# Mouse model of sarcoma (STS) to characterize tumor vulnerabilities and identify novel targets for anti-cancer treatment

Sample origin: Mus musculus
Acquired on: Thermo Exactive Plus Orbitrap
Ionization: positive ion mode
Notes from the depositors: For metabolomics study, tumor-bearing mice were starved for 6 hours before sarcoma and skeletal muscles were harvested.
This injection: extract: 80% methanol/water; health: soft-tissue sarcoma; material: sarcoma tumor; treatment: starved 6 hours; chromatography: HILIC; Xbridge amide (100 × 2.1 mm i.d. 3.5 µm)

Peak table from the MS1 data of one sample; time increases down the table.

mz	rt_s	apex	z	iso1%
114.053	251	3.7e4	-	-
258.109	251	3.6e4	-	-
312.196	251	3.3e4	-	-
92.509	251	3.2e4	-	-
228.122	251	2.7e4	-	-
86.071	251	2.3e4	-	-
114.026	251	2.3e4	-	-
816.590	251	2.2e4	-	-
86.949	251	2.1e4	-	-
89.729	252	1.6e5	-	-
164.057	252	2.3e4	-	-
794.568	254	1.9e5	1	52
114.071	254	1.2e5	-	-
264.232	254	5.7e4	-	-
114.073	254	5.2e4	-	-
560.406	254	3.3e4	-	-
822.600	254	2.5e4	-	-
136.048	255	1.7e5	-	-
184.170	255	4.1e4	-	-
114.074	255	3.9e4	-	-
278.186	255	3.6e4	-	-
114.080	255	3.2e4	-	-
89.841	256	1.1e5	-	-
231.145	256	2.5e4	-	-
371.167	258	6.6e4	-	-
130.086	259	1.5e5	-	-
633.395	259	2.1e4	-	-
391.304	260	2.9e4	-	-
504.850	260	2.5e4	-	-
153.041	262	1.5e5	-	-
92.509	262	4.2e4	-	-
239.149	262	1.9e4	-	-
166.072	263	3.2e5	1	7
356.280	263	3.0e4	-	-
776.231	263	1.8e4	-	-
744.555	264	3.0e5	1	43
114.091	264	2.7e5	-	-
201.641	264	7.1e4	2	17
717.588	264	4.3e4	-	-
858.602	264	3.4e4	-	-
158.097	264	2.5e4	-	-
171.138	264	1.9e4	-	-
466.322	266	1.1e5	1	34
306.291	267	2.7e5	1	22
159.051	267	8.4e4	-	-
206.154	267	6.5e4	-	-
304.300	267	5.1e4	-	-
334.311	267	4.8e4	-	-
116.045	267	3.7e4	-	-
460.275	267	2.3e4	-	-
111.055	268	3.5e5	-	-
807.603	268	1.7e5	-	-
89.841	268	1.7e5	-	-
807.650	268	1.2e5	-	-
115.050	268	7.9e4	-	-
571.380	268	6.4e4	1	44
412.321	268	5.3e4	-	-
381.326	268	4.0e4	-	-
201.892	268	3.4e4	-	-
439.192	268	3.4e4	-	-
220.133	268	2.5e4	-	-
718.591	268	2.3e4	-	-
114.893	268	2.1e4	-	-
205.118	268	2.1e4	-	-
764.523	270	3.8e5	1	51
806.489	270	1.3e5	1	54
247.093	270	9.0e4	-	-
337.242	270	5.6e4	-	-
806.467	270	5.3e4	-	-
81.394	270	4.2e4	-	-
220.137	270	1.9e4	-	-
179.064	270	1.8e4	-	-
828.551	271	2.5e5	1	48
844.524	271	1.2e5	-	-
332.331	271	4.1e4	-	-
278.233	271	2.6e4	-	-
846.528	271	2.3e4	-	-
181.033	271	2.1e4	-	-
806.629	272	2.4e5	1	50
806.646	272	2.2e5	-	-
770.569	272	1.9e5	1	44
400.275	272	1.1e5	-	-
388.275	272	8.8e4	1	24
438.291	272	7.5e4	1	26
141.999	272	7.0e4	-	-
806.691	272	4.4e4	1	54
330.227	272	3.1e4	-	-
81.506	272	2.7e4	-	-
152.057	272	2.6e4	-	-
385.357	272	2.4e4	-	-
326.259	272	2.3e4	-	-
259.093	272	2.2e4	-	-
201.112	272	1.9e4	-	-
336.568	274	5.3e4	3	43
504.348	274	4.0e4	-	-
369.232	274	3.7e4	-	-
84.285	274	3.5e4	-	-
170.093	274	3.3e4	-	-
87.174	274	2.5e4	-	-
123.989	274	2.3e4	-	-
242.284	274	1.8e4	-	-
309.211	275	2.5e4	-	-
111.067	275	2.1e4	-	-
806.601	276	3.0e5	-	-
247.058	276	1.7e5	-	-
254.259	276	1.5e5	-	-
362.759	276	8.5e4	2	43
126.066	276	8.1e4	-	-
412.275	276	4.6e4	1	31
377.113	276	3.8e4	-	-
326.378	276	2.7e4	-	-
260.172	276	2.0e4	-	-
358.228	278	3.7e5	1	23
111.092	278	3.4e5	-	-
193.131	278	2.3e5	-	-
221.163	278	1.1e5	-	-
114.128	278	9.6e4	-	-
845.528	278	6.8e4	-	-
444.301	278	4.4e4	1	38
363.273	278	3.0e4	-	-
301.178	278	2.9e4	-	-
89.953	278	2.8e4	-	-
254.118	278	2.8e4	-	-
376.218	278	2.6e4	-	-
260.928	278	2.6e4	-	-
157.084	278	2.5e4	-	-
189.123	278	1.9e4	-	-
88.076	279	4.5e5	-	-
790.537	279	2.1e5	-	-
160.133	279	1.3e5	1	12
92.509	279	8.8e4	-	-
283.195	279	6.4e4	-	-
84.396	279	4.0e4	-	-
92.620	279	4.0e4	-	-
854.566	279	3.1e4	1	49
253.240	279	3.0e4	-	-
298.193	279	2.4e4	-	-
416.373	279	2.3e4	-	-
85.028	279	1.9e4	-	-
402.291	279	1.9e4	-	-
158.071	279	1.8e4	-	-
81.394	281	1.4e5	-	-
298.115	281	5.4e4	1	12
238.228	281	4.6e4	-	-
296.212	282	1.1e5	1	19
344.212	282	6.3e4	-	-
86.950	283	2.0e5	1	6
706.538	285	3.6e5	1	36
111.055	285	2.7e5	-	-
791.540	285	1.2e5	-	-
87.174	285	6.5e4	-	-
302.306	285	4.1e4	-	-
87.841	285	2.6e4	-	-
268.238	286	3.2e5	1	17
157.134	286	3.1e4	-	-
186.222	286	2.6e4	-	-
181.053	286	2.6e4	-	-
233.201	286	2.4e4	-	-
328.321	286	2.2e4	-	-
430.961	286	2.0e4	3	73
452.322	286	2.0e4	-	-
215.158	286	1.9e4	-	-
209.201	288	4.5e5	1	14
362.759	288	1.3e5	2	42
212.212	288	9.2e4	-	-
242.175	288	3.4e4	-	-
158.190	288	3.3e4	-	-
210.134	288	1.9e4	-	-
782.626	289	1.3e5	1	48
255.164	289	3.1e4	-	-
808.646	289	2.9e4	-	-
230.248	289	2.8e4	-	-
284.295	289	2.5e4	-	-
225.208	289	2.0e4	-	-
670.466	289	2.0e4	-	-
246.109	291	1.1e5	-	-
301.140	291	8.3e4	1	18
236.149	291	2.1e4	-	-
183.186	292	2.1e5	1	14
272.186	292	8.9e4	-	-
279.094	292	3.0e4	-	-
199.194	292	3.0e4	-	-
211.633	293	3.8e4	-	-
422.259	293	3.1e4	-	-
288.290	293	2.4e4	-	-
89.842	295	1.4e5	-	-
89.954	295	6.1e4	-	-
770.509	295	2.1e4	-	-
87.063	296	3.8e5	-	-
258.170	296	1.3e5	1	14
212.118	296	1.0e5	-	-
342.264	296	5.9e4	1	24
84.395	296	5.4e4	-	-
465.442	296	1.9e4	-	-
144.175	296	1.9e4	-	-
240.207	298	4.3e5	1	14
184.181	298	1.1e5	1	13
84.508	298	5.2e4	-	-
412.238	298	2.2e4	-	-
215.154	298	1.9e4	-	-
